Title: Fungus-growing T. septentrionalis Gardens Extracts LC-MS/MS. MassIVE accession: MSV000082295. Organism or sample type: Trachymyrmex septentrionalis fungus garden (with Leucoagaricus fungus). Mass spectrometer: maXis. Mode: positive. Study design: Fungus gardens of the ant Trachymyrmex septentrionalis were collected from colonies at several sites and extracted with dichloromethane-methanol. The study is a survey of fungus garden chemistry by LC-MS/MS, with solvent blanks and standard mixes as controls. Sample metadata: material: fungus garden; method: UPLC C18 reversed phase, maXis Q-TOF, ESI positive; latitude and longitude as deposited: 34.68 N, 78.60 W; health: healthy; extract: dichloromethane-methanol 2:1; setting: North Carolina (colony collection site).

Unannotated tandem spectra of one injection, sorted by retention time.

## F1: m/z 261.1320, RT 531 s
++++ (above 50% of base peak): [261.1321]
+++ (15-50%): [170.1015; 180.0499; 167.0663; 231.1085]
++ (4-15%): [186.0437; 220.8721; 216.1606]

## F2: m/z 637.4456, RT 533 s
++++ (above 50% of base peak): [197.0788]
+++ (15-50%): [635.4493; 634.4419; 619.4286; 437.3407; 423.3635; 264.1296]
++ (4-15%): [211.0966; 620.4241; 173.1293; 339.2696; 159.1197; 149.1360; 523.3269; 255.2032; 424.3612; 189.1659; 176.1509]

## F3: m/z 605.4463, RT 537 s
++++ (above 50% of base peak): [183.0631]
+++ (15-50%): [183.1005; 445.3484; 602.4381; 603.4323]
++ (4-15%): [463.3551; 602.4827; 282.0619; 494.3051; 446.3643; 255.0921; 405.3809; 579.3855; 178.0892; 276.1695; 275.2359; 309.2835; 341.0222]

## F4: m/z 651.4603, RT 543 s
++++ (above 50% of base peak): [211.0960; 633.4460]
+++ (15-50%): [634.4527; 651.4573; 423.3609; 649.4479]
++ (4-15%): [212.0986; 631.4325; 201.1659; 445.3375; 621.4539; 411.3624; 213.0763; 211.0585; 237.1086; 619.4154; 424.3685; 617.4676]

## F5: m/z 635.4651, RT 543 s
++++ (above 50% of base peak): [423.3615; 211.0942]
+++ (15-50%): [617.4491; 633.4687; 424.3660; 421.3472; 437.3401]
++ (4-15%): [195.1044; 177.1655; 212.0921; 406.3426; 397.3383; 133.0981; 189.1628; 187.1175; 219.1711; 423.2998; 618.3745]

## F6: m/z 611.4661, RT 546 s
++++ (above 50% of base peak): [423.3605; 405.3533; 149.1308; 217.1663]
+++ (15-50%): [215.1843; 95.0835; 411.3675; 269.2162; 149.0928; 109.1004; 273.2126; 173.1342; 231.1808; 151.1336; 225.0469; 121.1036; 191.1797; 257.2358]

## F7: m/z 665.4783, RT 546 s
++++ (above 50% of base peak): [665.4746; 552.3481]
+++ (15-50%): [423.3665; 633.4482; 437.3412; 663.4454; 380.2065; 211.0950; 663.4861; 309.2560; 634.4565; 441.2311; 381.2140; 407.3570; 553.3721; 440.2296; 123.0510; 203.1840]

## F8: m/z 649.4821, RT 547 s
++++ (above 50% of base peak): [423.3659]
+++ (15-50%): [437.3470; 424.3735; 649.4775; 629.4557]
++ (4-15%): [647.4644; 647.4324; 211.0932; 219.1815; 283.2363; 225.1128; 363.3005; 267.2166; 147.1152; 438.3412; 271.2164; 249.1763; 221.1429]

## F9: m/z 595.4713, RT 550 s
++++ (above 50% of base peak): [423.3650]
+++ (15-50%): [424.3669]
++ (4-15%): [405.3519; 161.1327; 425.3792; 421.3504; 422.3507; 217.1631; 241.1979; 295.2482; 109.1042; 231.2073; 159.1209; 149.1328; 149.0970]
+ (below 4%): [311.3094; 135.1216; 267.2123]

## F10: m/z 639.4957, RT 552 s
++++ (above 50% of base peak): [423.3633]
+++ (15-50%): [424.3651]
++ (4-15%): [405.3597; 281.2227; 411.3616; 637.4671; 285.2209; 259.2042; 227.1805; 175.1470; 425.3720; 287.2383; 296.1945; 309.2522; 121.1022; 109.1003; 229.2056; 367.3024]

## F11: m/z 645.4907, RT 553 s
++++ (above 50% of base peak): [177.0886]
+++ (15-50%): [193.1182; 337.2296; 309.2046]
++ (4-15%): [469.3469; 178.0889; 286.1455; 411.3607; 378.2304; 423.3679; 265.1730; 245.1213; 147.1196; 209.1527; 266.1759; 217.1559; 405.3565]
+ (below 4%): [258.1541]

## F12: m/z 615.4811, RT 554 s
++++ (above 50% of base peak): [177.0885]
+++ (15-50%): [193.1227; 337.2306; 195.0655; 223.0563; 241.0768; 175.1497]
++ (4-15%): [309.1993; 178.0910; 179.0693; 169.0517; 497.3744; 169.0867; 469.3541; 197.0885; 147.1121; 155.0362; 191.1768]

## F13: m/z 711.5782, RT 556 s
++++ (above 50% of base peak): [439.3547; 573.4916; 424.3601; 239.0870]
+++ (15-50%): [290.1351; 440.3612; 422.3471; 201.1638; 259.1907; 195.1072; 177.1618; 709.5002; 423.3558; 421.3562; 209.1907; 123.1167; 695.5355; 191.1770]

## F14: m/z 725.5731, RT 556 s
++++ (above 50% of base peak): [437.3383; 340.2099]
+++ (15-50%): [423.3611; 554.3950; 469.3400; 182.0871; 228.0876; 171.1285; 201.1605; 453.3392; 722.4984; 422.3446; 470.3510; 135.1148; 211.0587; 336.1439; 439.3571; 421.3389]

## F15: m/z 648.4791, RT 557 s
++++ (above 50% of base peak): [304.1555; 286.1413; 245.1169]
+++ (15-50%): [322.1588; 190.1254; 423.3630; 378.2259; 648.4748; 607.4294; 225.0773; 462.3035; 276.1589; 192.1880; 416.2991; 403.2428; 191.1062; 263.1624; 350.1591]

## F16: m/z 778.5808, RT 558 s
++++ (above 50% of base peak): [778.5772]
+++ (15-50%): [184.0738]
++ (4-15%): [423.3634; 775.6005; 776.5431]
+ (below 4%): [249.1858; 189.1655; 123.1212; 294.1670; 406.3518; 304.1947; 107.0845; 186.0699; 497.3450; 177.1372; 295.1579; 436.2773; 320.2356]

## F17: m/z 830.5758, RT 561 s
++++ (above 50% of base peak): [830.5729]
++ (4-15%): [334.1591; 770.5259; 173.1272; 828.5502; 184.0801; 332.1446; 710.5392; 573.4682; 316.1699; 770.5828; 812.5836; 718.4549; 191.1824; 658.4545; 828.1500; 771.5414; 335.1714]

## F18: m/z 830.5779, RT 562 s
++++ (above 50% of base peak): [830.5759]
+++ (15-50%): [334.1676]
++ (4-15%): [770.5485; 828.5566; 650.5723; 306.1667; 260.1701; 217.0976; 226.1248; 288.1635; 313.2441; 352.1750; 219.1592; 771.5529; 827.5699]
+ (below 4%): [531.3204; 768.5202; 710.5472]

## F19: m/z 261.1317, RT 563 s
++++ (above 50% of base peak): [261.1324]
+++ (15-50%): [186.0516; 113.9618; 109.1068; 190.0961]
++ (4-15%): [259.1845; 243.1318; 184.0868]

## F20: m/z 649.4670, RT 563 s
++++ (above 50% of base peak): [649.4758]
+++ (15-50%): [647.4617; 537.3463; 213.0765; 190.1272; 423.3730; 225.1115]
++ (4-15%): [589.4529; 248.1325; 535.3624; 423.3224; 164.1337; 294.1292; 195.0663; 229.0682; 211.0598; 477.3087; 365.1942]

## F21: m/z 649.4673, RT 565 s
++++ (above 50% of base peak): [649.4605]
+++ (15-50%): [647.4398; 213.0771; 589.4398; 535.3115]
++ (4-15%): [477.3265; 537.3293; 590.4428; 423.2000; 195.0608; 424.1940; 255.2115; 587.4151; 211.0978; 167.0695; 193.0460; 225.1908; 619.4354]

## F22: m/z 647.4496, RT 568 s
++++ (above 50% of base peak): [647.4463]
+++ (15-50%): [211.0588; 587.4184; 225.1143; 475.2975; 213.0752; 423.3555; 535.3358; 211.0863; 412.3705; 645.4659; 393.3638; 203.1775; 424.3626; 405.3741; 605.4714]
++ (4-15%): [147.0427; 151.1205]

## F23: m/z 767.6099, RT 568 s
++++ (above 50% of base peak): [308.1498; 765.5667; 423.3628]
+++ (15-50%): [251.0873; 262.1428; 407.3631; 452.3321; 764.5825; 263.1310; 327.2659; 763.5702; 244.1279; 219.1808; 463.4132]
++ (4-15%): [424.3726; 123.1237; 184.0767; 290.1329]

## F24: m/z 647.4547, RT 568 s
++++ (above 50% of base peak): [647.4579]
+++ (15-50%): [225.1103]
++ (4-15%): [445.3463; 226.1120; 211.0626; 189.1660; 587.4366; 110.1112; 476.2995; 203.1776; 475.3049; 364.1721; 168.0053]
+ (below 4%): [519.3546; 535.3215; 112.1301; 271.2425; 189.1349]

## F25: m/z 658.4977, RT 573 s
++++ (above 50% of base peak): [658.5042]
+++ (15-50%): [546.3784; 656.4892]
++ (4-15%): [544.3643; 432.2270; 435.2617; 547.3843; 545.3641; 434.2597; 163.1164; 203.1747; 548.3884; 423.3626]
+ (below 4%): [568.4282; 195.0942; 164.0852; 307.1635; 109.1046]

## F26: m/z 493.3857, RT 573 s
++++ (above 50% of base peak): [493.3930; 381.2625]
+++ (15-50%): [269.1371; 382.2747; 383.2773]
++ (4-15%): [363.7943; 121.1027; 224.1365; 228.0410; 95.0875; 215.1458; 314.8170; 408.7913; 177.1705; 336.7950; 399.7906; 463.3509; 290.8004]

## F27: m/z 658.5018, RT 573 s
++++ (above 50% of base peak): [658.4924]
+++ (15-50%): [546.3672]
++ (4-15%): [434.2470; 656.4783; 547.3670; 416.2384; 423.3586]
+ (below 4%): [619.4788; 217.1895; 217.1558; 405.3502; 432.2556; 153.1256; 620.4727; 407.3638; 322.1420; 163.1094; 165.1276]

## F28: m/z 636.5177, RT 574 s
++++ (above 50% of base peak): [264.1197]
+++ (15-50%): [192.1360; 423.3608; 265.1287; 218.1142]
++ (4-15%): [190.1256; 605.4541; 145.1020; 163.1104; 211.0895; 191.1246; 606.4647; 166.1287; 236.1268; 633.4467; 633.5319; 165.1279; 634.4424]

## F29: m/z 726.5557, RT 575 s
++++ (above 50% of base peak): [423.3588]
+++ (15-50%): [189.1612; 424.3605; 121.1056; 451.3145; 453.3257; 182.0879; 667.5297; 437.3473; 435.3178; 467.3199; 213.1256; 177.1610; 228.0914; 439.3454; 340.2049; 405.3484; 397.2773]

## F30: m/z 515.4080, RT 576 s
++++ (above 50% of base peak): [515.4037; 483.3809]
+++ (15-50%): [484.3775]
++ (4-15%): [485.3881; 192.1437; 484.3188]
+ (below 4%): [237.1917; 501.3723; 482.2844; 483.2974; 497.3677; 483.2623; 471.2849]

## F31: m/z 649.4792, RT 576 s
++++ (above 50% of base peak): [649.4776]
+++ (15-50%): [227.1259; 647.4460; 225.1102; 647.4749; 195.1012]
++ (4-15%): [209.1153; 223.1276; 423.3531; 265.2508; 226.0978; 239.1024; 239.1249; 332.2280; 520.3561; 269.2256; 259.2073; 243.2122]

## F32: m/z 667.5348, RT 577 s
++++ (above 50% of base peak): [423.3629]
+++ (15-50%): [424.3632]
++ (4-15%): [665.4691; 285.2216; 259.2051; 137.1319; 149.0953; 622.0274; 423.3105; 664.4677; 147.1165; 225.1094; 231.1674; 665.6678; 633.4548; 173.0784; 425.3732; 353.2719]

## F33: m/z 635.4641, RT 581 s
++++ (above 50% of base peak): [635.4677; 197.0801; 603.4354]
+++ (15-50%): [604.4353]
++ (4-15%): [423.3546; 198.0810; 633.5172; 633.4772; 633.4465; 199.1499; 632.4921; 321.2326; 261.2555; 632.6104; 418.3461; 177.1609; 265.1366; 195.1231]

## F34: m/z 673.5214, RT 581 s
++++ (above 50% of base peak): [177.0896; 337.2373]
+++ (15-50%): [193.1207; 265.1815; 497.3813; 197.0819]
++ (4-15%): [575.5077; 178.0930; 425.3262; 603.4460; 635.4797; 407.3730; 338.2420; 203.1813; 405.3494; 423.3779; 633.4452; 409.2939]

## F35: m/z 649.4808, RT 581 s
++++ (above 50% of base peak): [617.4631; 211.0983]
+++ (15-50%): [209.0811; 618.4617; 647.4737; 649.4839]
++ (4-15%): [619.4569; 121.1023; 241.1051; 607.4611; 423.3640; 212.0957; 133.1091; 98.9849; 439.3618; 266.2778; 205.1657; 620.4612]

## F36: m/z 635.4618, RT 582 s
++++ (above 50% of base peak): [197.0812; 603.4366; 635.4632]
+++ (15-50%): [423.3615; 604.4370; 255.2110; 633.4686]
++ (4-15%): [213.1644; 198.0738; 209.1118; 261.2201; 461.3766; 605.4693; 175.0782; 201.1701; 382.1691; 135.0781; 633.3616]

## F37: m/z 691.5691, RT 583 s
++++ (above 50% of base peak): [423.3589]
+++ (15-50%): [424.3645]
++ (4-15%): [405.3589; 189.1638; 617.4524; 285.2134; 147.1210; 133.1028; 597.4819; 618.4599; 175.1199; 217.1580; 269.2421; 425.3901; 215.1766; 321.2527; 171.1186; 119.9555]

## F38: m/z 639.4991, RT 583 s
++++ (above 50% of base peak): [423.3644; 177.0890]
+++ (15-50%): [424.3661; 193.1224]
++ (4-15%): [337.2297; 497.3766; 405.3475; 637.5115; 109.0959; 197.0715; 604.4418; 133.1031; 365.2000; 111.1193; 187.1553; 412.3693; 149.1302; 139.1158]

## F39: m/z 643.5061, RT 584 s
++++ (above 50% of base peak): [177.0897; 193.1238]
+++ (15-50%): [337.2340; 338.2445; 497.3776]
++ (4-15%): [498.3810; 424.3542; 178.0919; 199.1499; 353.2450; 425.3828; 233.1939; 245.2071; 640.4304; 220.1357; 155.0737; 173.1298; 151.0839]

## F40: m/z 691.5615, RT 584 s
++++ (above 50% of base peak): [423.3623]
+++ (15-50%): [424.3685]
++ (4-15%): [425.3713; 203.1801; 217.1574; 405.3487; 109.0977; 618.4469; 575.5001; 437.3192; 597.4857; 689.4659; 689.4991; 285.2401; 215.1759; 187.1538; 243.2174; 406.3574]

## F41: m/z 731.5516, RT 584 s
++++ (above 50% of base peak): [731.5594; 729.5433]
+++ (15-50%): [309.2046; 459.3174; 307.1857]
++ (4-15%): [460.3177; 591.5475; 589.5341; 311.2185; 408.3817; 282.2706; 293.1862; 165.1376; 446.3386; 149.1375; 729.6841; 715.6002; 445.3492]

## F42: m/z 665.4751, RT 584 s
++++ (above 50% of base peak): [225.1119; 647.4526]
+++ (15-50%): [648.4659; 663.4832; 226.1125]
++ (4-15%): [663.4355; 649.4694; 415.2801; 230.1777; 635.4587; 662.5201; 103.0687; 311.2095; 260.2369; 225.0584; 147.1264; 115.0939; 180.0744]

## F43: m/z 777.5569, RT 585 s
++++ (above 50% of base peak): [777.5579]
+++ (15-50%): [184.0721; 775.5823; 775.5366; 774.5618; 423.3622; 408.3784]
++ (4-15%): [175.1456; 521.3152; 295.2549; 409.3776; 309.2559; 521.4012; 760.5816; 437.3305; 247.0963; 187.1080; 773.5931]

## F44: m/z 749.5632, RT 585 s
++++ (above 50% of base peak): [749.5578; 437.3425; 423.3592]
+++ (15-50%): [438.3347; 747.5456; 421.3494]
++ (4-15%): [406.3532; 747.4951; 293.2149; 273.2175; 301.1762; 125.0820; 424.3525; 307.1885; 295.2207; 135.0765; 279.2325; 149.1006]

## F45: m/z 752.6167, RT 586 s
++++ (above 50% of base peak): [437.3462]
+++ (15-50%): [423.3694; 438.3509]
++ (4-15%): [439.3447; 749.5722; 424.3701; 750.5815; 421.3530; 615.5340; 749.6240; 453.3501; 217.1602; 234.2232; 265.0757; 291.1788; 440.3627]
+ (below 4%): [413.3453; 263.2408]

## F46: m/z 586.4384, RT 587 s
++++ (above 50% of base peak): [474.3164]
+++ (15-50%): [418.2577; 475.3224]
++ (4-15%): [530.3767; 362.1856; 586.4363; 531.3898; 419.2563; 558.0242; 282.1570]
+ (below 4%): [475.2424; 286.1568; 267.9533]

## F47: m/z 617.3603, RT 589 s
++++ (above 50% of base peak): [219.1731; 351.1309]
+++ (15-50%): [540.0132; 336.1273; 455.9948; 558.0187; 333.1294; 333.0970; 499.4615; 220.1780; 351.3359; 477.7555; 339.1186; 320.0683]
++ (4-15%): [163.1113; 477.2679; 338.1205; 493.2010]

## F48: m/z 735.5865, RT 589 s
++++ (above 50% of base peak): [391.2599; 521.3928]
+++ (15-50%): [735.5817; 733.5837; 732.4191; 733.4494; 732.5682; 311.2238; 392.2578; 203.1879; 593.5380; 733.5114; 410.2654; 409.2687; 297.1465; 163.1101; 412.4643; 437.3288]

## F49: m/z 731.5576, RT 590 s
++++ (above 50% of base peak): [729.5388; 731.5565]
+++ (15-50%): [307.1884; 459.3161]
++ (4-15%): [423.3634; 307.1533; 241.1983; 177.0940; 219.1735; 309.2070; 253.2003; 163.1067; 203.1771; 243.1690; 220.1432; 293.2145; 575.5005; 123.0984]

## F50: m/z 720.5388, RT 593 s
++++ (above 50% of base peak): [720.5359]
+++ (15-50%): [423.3669; 608.4152; 496.2900; 424.3684; 609.4142]
++ (4-15%): [324.1495; 297.1700; 278.1391; 123.1187; 407.3730; 548.3889; 436.2661; 453.3109; 234.1512; 452.2816; 390.2584; 425.3853]

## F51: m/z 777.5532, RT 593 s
++++ (above 50% of base peak): [777.5485]
+++ (15-50%): [775.5430; 184.0775]
++ (4-15%): [133.0987; 267.0899; 221.0851; 717.5405; 104.0959; 149.1013; 249.0740; 121.1014; 760.6055; 265.0837; 774.5699; 132.9947; 507.3526; 285.1015; 761.5926]

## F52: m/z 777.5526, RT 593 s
++++ (above 50% of base peak): [777.5560]
+++ (15-50%): [775.5737; 184.0767; 265.0788]
++ (4-15%): [267.0924; 507.3541; 249.0763; 461.3241; 325.2604; 353.2283; 774.5962; 664.4440; 177.0920; 251.2368; 717.5331; 158.0907; 285.1045; 665.4356]

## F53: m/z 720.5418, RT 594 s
++++ (above 50% of base peak): [720.5344]
+++ (15-50%): [608.4220; 496.2900; 423.3615; 497.2923; 609.4289; 717.5487]
++ (4-15%): [390.2673; 278.1362; 372.2543; 234.1532; 690.4795; 147.1182; 436.2644; 280.1601; 260.1245; 454.2929; 293.2060]

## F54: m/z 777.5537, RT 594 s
++++ (above 50% of base peak): [777.5438]
+++ (15-50%): [775.5355; 267.0849; 774.5624; 265.0712; 774.5972]
++ (4-15%): [773.5870; 184.0712; 249.0841; 341.1652; 203.1837; 507.3345; 423.3519; 221.0829; 486.3659; 289.1708; 435.1883; 355.0727]

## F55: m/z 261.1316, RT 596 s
++++ (above 50% of base peak): [261.1306]
++ (4-15%): [184.1015; 233.9043; 247.7814; 230.8743; 215.8913]

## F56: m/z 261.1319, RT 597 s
++++ (above 50% of base peak): [261.1339]
++ (4-15%): [204.8746; 259.2806; 156.1513; 154.0753; 168.1075]

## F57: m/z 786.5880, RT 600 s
++++ (above 50% of base peak): [786.5817]
+++ (15-50%): [784.5704]
++ (4-15%): [674.4564; 184.0734; 423.3654; 221.1534; 423.3134; 672.4707; 773.5518; 672.4456; 529.3115; 125.0000; 783.5114; 307.1973; 403.3364; 175.1501; 255.2152; 219.1420]

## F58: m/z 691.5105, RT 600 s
++++ (above 50% of base peak): [691.5131]
+++ (15-50%): [689.4891]
++ (4-15%): [579.3852; 580.3937; 423.3732; 578.3735; 449.2584]
+ (below 4%): [577.3714; 253.1093; 255.2141; 617.4677; 439.3613; 468.2652; 524.5419; 217.2023; 405.3462; 437.3501; 407.3824]

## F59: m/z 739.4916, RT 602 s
++++ (above 50% of base peak): [599.5082; 739.4989]
+++ (15-50%): [737.6125; 736.5874; 737.5175; 109.1042; 424.3696; 175.1457; 423.3740; 737.5681; 311.2206; 600.5080]
++ (4-15%): [223.1024; 201.1625; 671.4590; 337.2699; 522.4057; 263.2368]

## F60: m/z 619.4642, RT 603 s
++++ (above 50% of base peak): [540.0065]
+++ (15-50%): [477.9908; 558.0114; 619.4668; 211.0972; 393.9657; 455.9865; 413.9781; 475.9953]
++ (4-15%): [183.0618; 269.9342; 373.9645; 331.9520; 289.9445; 415.9680; 267.9376; 290.9260; 351.9716]

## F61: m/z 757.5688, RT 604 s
++++ (above 50% of base peak): [757.5682]
+++ (15-50%): [615.5223]
++ (4-15%): [755.5670; 715.5223; 131.0920; 233.1484; 579.4120; 107.0889; 645.4470; 421.3061; 164.0098; 273.2038; 109.0995; 424.3623; 122.1274; 411.3671; 185.1099; 270.2309]

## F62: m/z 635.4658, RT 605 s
++++ (above 50% of base peak): [225.1107; 635.4663]
+++ (15-50%): [197.0767; 224.1234; 410.2601; 633.4910; 227.0900; 439.3188; 191.1801; 135.0821; 197.1080; 249.0509; 410.3243; 269.2302; 189.8884; 620.3592; 411.2695; 389.1702]

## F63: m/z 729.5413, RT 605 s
++++ (above 50% of base peak): [729.5438; 307.1911]
+++ (15-50%): [308.1816; 459.3182; 199.1470; 461.3366]
++ (4-15%): [309.2094; 167.0399; 109.1123; 439.3588; 438.3368; 445.3576; 589.5220; 213.1687; 453.3309; 727.4675; 437.3314; 115.9610]

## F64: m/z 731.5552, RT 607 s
++++ (above 50% of base peak): [731.5595]
+++ (15-50%): [729.5359; 309.1998; 423.3634; 461.3392; 307.1805]
++ (4-15%): [462.3425; 308.1889; 311.2263; 405.3524; 477.3553; 337.1184; 293.1993; 272.1713; 193.2368; 325.0865; 149.1444; 333.1535]

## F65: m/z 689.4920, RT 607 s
++++ (above 50% of base peak): [689.4951]
+++ (15-50%): [649.4805; 577.3706]
++ (4-15%): [465.2562; 155.0907; 305.1793; 173.0089; 175.1517; 675.6212; 149.1444; 187.1482; 602.4181; 283.1221; 578.3735; 229.1616; 177.9953; 215.1875; 213.0860]

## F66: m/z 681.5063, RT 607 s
++++ (above 50% of base peak): [241.1430; 663.5030; 679.4866]
+++ (15-50%): [209.1124; 664.4872; 647.4586; 681.5035; 242.1424; 163.1136; 664.5261; 212.1629; 161.1361; 217.1916; 369.0229; 648.4359; 195.0937; 147.1146; 185.1342]

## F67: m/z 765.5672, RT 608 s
++++ (above 50% of base peak): [337.2134; 765.5662]
+++ (15-50%): [338.2140; 763.5766; 763.5333; 705.5414; 761.5855; 217.1972; 447.3107; 135.1223; 747.5446; 762.5449; 164.0053]
++ (4-15%): [762.4869; 177.1719; 733.5851; 718.5916; 277.8497]

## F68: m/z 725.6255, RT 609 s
++++ (above 50% of base peak): [209.1912; 445.4048; 237.2216; 95.0866; 723.5663]
+++ (15-50%): [219.2126; 191.1828; 107.0871; 453.4022; 217.1947; 111.0940; 427.4096; 139.1122; 423.3597; 135.1197; 435.3761; 219.1811; 255.2286]

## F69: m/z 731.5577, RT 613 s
++++ (above 50% of base peak): [731.5515]
+++ (15-50%): [729.5422; 423.3629; 459.3278; 293.2057]
++ (4-15%): [437.3342; 434.3045; 307.1783; 411.3225; 462.3503; 728.5299; 592.5425; 203.1810; 223.0509; 229.0360; 424.3577; 391.2740; 476.3095]

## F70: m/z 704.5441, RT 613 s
++++ (above 50% of base peak): [304.1501; 704.5366; 350.1624; 434.2831; 437.3383; 190.1259; 286.1429; 351.1728; 322.1641; 405.3454]
+++ (15-50%): [462.2975; 121.1043; 701.5250; 661.4786; 246.1224; 245.1215; 462.2727; 591.3943]

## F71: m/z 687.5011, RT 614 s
++++ (above 50% of base peak): [687.4976; 249.1100]
+++ (15-50%): [621.4750; 279.1216; 147.1187; 685.4302; 133.1033; 458.2799]
++ (4-15%): [135.0731; 409.2639; 179.1071; 215.1278; 187.1306; 203.1831; 258.1595; 411.3576; 621.9799; 151.0824]

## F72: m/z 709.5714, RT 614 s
++++ (above 50% of base peak): [437.3423; 421.3465; 439.3598]
+++ (15-50%): [453.3357; 691.5717; 707.5706; 403.3355; 269.2338; 121.1030; 423.3634; 438.3401; 175.1499; 187.1543; 393.3138; 707.5143]
++ (4-15%): [187.1137; 422.3510; 688.6144]

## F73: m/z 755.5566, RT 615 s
++++ (above 50% of base peak): [755.5635; 333.2049]
+++ (15-50%): [753.5553; 421.3504; 437.3462; 423.3603; 445.3447; 439.3530; 751.5760; 691.5641; 752.6031; 459.3168; 615.5322; 149.1342; 337.2390; 376.2154; 733.5709; 153.0891]

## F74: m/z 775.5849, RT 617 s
++++ (above 50% of base peak): [773.5777]
+++ (15-50%): [759.5880; 367.1980; 755.5501; 337.2328; 337.1772; 637.5007; 758.5967; 335.2200; 525.2031; 757.5711; 365.2047; 375.2718; 243.1461; 237.1042; 389.3179; 184.0812; 323.2215]
